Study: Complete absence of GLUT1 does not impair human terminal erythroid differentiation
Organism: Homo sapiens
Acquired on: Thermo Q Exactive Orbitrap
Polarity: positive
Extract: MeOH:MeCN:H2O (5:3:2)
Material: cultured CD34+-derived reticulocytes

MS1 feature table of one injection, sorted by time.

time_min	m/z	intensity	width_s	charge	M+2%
2.01	387.1795	2.5e5	2	-	-
2.01	264.0897	1.8e5	2	-	-
2.01	263.0557	1.1e5	2	-	-
2.01	403.2925	1.1e5	2	1	-
2.01	409.1614	1.0e5	2	-	-
2.01	404.2061	9.7e4	2	-	-
2.01	836.5993	7.2e4	5	-	-
2.01	369.3474	2.9e4	2	-	-
2.01	302.2686	2.5e4	2	-	-
2.01	270.2787	2.1e4	2	-	-
2.01	314.3048	1.9e4	2	-	-
2.02	328.2112	2.3e5	2	-	-
2.02	163.1116	2.3e5	3	1	-
2.02	298.3464	1.6e5	2	-	-
2.02	293.1741	1.2e5	4	-	-
2.02	109.0651	1.0e5	2	-	-
2.02	339.1538	8.8e4	2	-	-
2.02	312.2165	4.3e4	2	-	-
2.02	177.1636	3.8e4	2	-	-
2.02	275.1630	3.1e4	4	-	-
2.02	271.1899	2.6e4	2	-	-
2.02	294.2270	1.5e4	5	-	-
2.03	295.2263	2.8e5	2	1	-
2.03	107.0494	2.2e5	1	-	-
2.03	313.2367	1.9e5	2	1	-
2.03	161.0959	1.7e5	2	-	-
2.03	262.1434	1.4e5	2	-	-
2.03	203.1064	1.0e5	2	-	-
2.03	226.0922	4.0e4	2	-	-
2.03	346.3310	3.8e4	2	-	-
2.03	729.4176	3.6e4	2	-	-
2.03	221.1170	3.6e4	2	-	-
2.03	283.1899	2.6e4	6	-	-
2.03	185.1534	2.1e4	4	-	-
2.03	435.2136	2.7e5	2	1	-
2.03	450.3570	2.3e5	2	1	-
2.03	412.3414	2.1e5	2	1	-
2.03	442.3156	1.4e5	2	1	-
2.03	246.6055	1.0e5	2	-	-
2.03	219.1748	1.0e5	2	-	-
2.03	815.4902	9.5e4	2	-	-
2.03	573.0308	5.8e4	2	-	-
2.03	149.0596	5.6e4	2	-	-
2.03	125.0000	4.3e4	11	-	-
2.03	367.3678	2.9e4	2	-	-
2.03	763.5946	2.6e4	13	-	-
2.03	121.0646	1.3e4	2	-	-
2.04	786.5994	3.1e5	16	1	-
2.04	100.0636	2.9e5	2	-	-
2.04	81.0454	2.3e5	2	-	-
2.04	99.0558	2.1e5	2	-	-
2.04	72.0690	2.0e5	2	-	-
2.04	734.5683	1.3e5	13	1	10
2.04	764.5213	1.2e5	28	-	-
2.04	811.6664	1.1e5	13	1	-
2.04	395.2423	9.6e4	2	-	-
2.04	766.5368	9.3e4	17	-	-
2.04	796.6188	8.5e4	14	1	21
2.04	417.2241	8.5e4	2	-	-
2.04	812.6106	7.3e4	19	-	-
2.04	785.5875	7.2e4	13	-	-
2.04	240.1955	6.8e4	2	-	-
2.04	423.2345	6.3e4	2	-	-
2.04	747.6076	6.3e4	12	1	-
2.04	265.1794	5.9e4	2	-	-
2.04	785.6512	5.8e4	12	1	-
2.04	71.0612	5.3e4	3	-	-
2.04	748.5263	4.7e4	17	1	-
2.04	418.2794	4.5e4	2	-	-
2.04	741.5249	4.4e4	14	-	-
2.04	772.6194	4.3e4	12	-	-
2.04	309.1690	4.2e4	2	-	-
2.04	636.4228	3.9e4	2	-	-
2.04	837.6027	3.9e4	5	-	-
2.04	487.2271	3.5e4	2	-	-
2.04	772.5827	3.3e4	12	-	-
2.04	317.1718	3.3e4	3	-	-
2.04	744.5886	3.2e4	13	1	-
2.04	356.3516	2.9e4	2	-	-
2.04	822.6343	2.8e4	12	-	-
2.04	594.4121	2.4e4	5	-	-
2.04	791.5383	2.4e4	12	1	-
2.04	782.6028	2.2e4	9	-	-
2.04	774.5406	2.0e4	16	-	-
2.04	759.6345	1.9e4	6	-	-
2.04	774.5982	1.7e4	13	-	-
2.04	268.2993	1.6e4	3	-	-
2.04	815.6960	1.5e4	3	-	-
2.05	380.2556	2.8e5	2	1	-
2.05	198.1850	1.6e5	2	-	-
2.05	255.1223	1.2e5	2	-	-
2.05	422.3233	9.1e4	2	1	-
2.05	476.3728	8.5e4	2	-	-
2.05	314.3412	8.2e4	2	-	-
2.05	209.1170	7.5e4	2	-	-
2.05	356.2425	7.3e4	2	1	-
2.05	349.1406	4.6e4	2	-	-
2.05	299.1825	4.4e4	5	-	-
2.05	247.1301	4.3e4	2	-	-
2.05	480.2123	4.2e4	2	-	-
